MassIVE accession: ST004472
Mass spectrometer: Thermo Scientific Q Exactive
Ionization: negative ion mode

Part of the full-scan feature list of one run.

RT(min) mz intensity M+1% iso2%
5.72 172.048 7.4e4 - -
5.74 158.871 5.1e4 - -
5.77 169.007 9.3e4 - -
5.77 226.004 6.3e4 - -
5.77 157.998 4.7e4 - -
5.82 257.068 1.8e5 - -
5.89 222.010 9.4e4 - -
5.92 252.039 4.7e4 - -
6.04 278.054 6.4e4 - -
6.07 235.120 4.1e4 - -
6.14 301.107 1.1e5 - -
6.17 333.109 7.2e4 - -
6.19 225.051 6.2e4 - -
6.26 335.125 1.7e5 - -
6.29 371.101 1.1e5 20 34
6.29 236.033 5.4e4 - -
6.34 223.054 6.0e4 - -
6.34 276.057 5.8e4 - -
6.53 136.863 5.0e4 - -
6.55 167.996 1.9e5 - -
6.58 168.135 2.1e5 - -
6.63 167.998 2.2e5 - -
6.63 149.998 7.4e4 - -
6.63 120.045 5.4e4 - -
6.63 332.153 4.4e4 - -
6.65 221.155 1.7e5 - -
6.65 227.087 1.2e5 - -
6.65 217.031 4.3e4 - -
6.70 149.997 8.1e4 - -
6.72 236.105 2.2e5 14 -
6.72 108.045 2.2e5 - -
6.72 121.053 9.3e4 - -
6.72 345.126 6.1e4 - -
6.72 220.147 5.8e4 - -
6.74 151.062 7.0e4 - -
6.74 360.120 6.5e4 - -
6.77 154.062 4.5e5 - -
6.77 135.048 5.6e4 - -
6.77 158.127 4.8e4 - -
6.79 168.136 2.5e5 - -
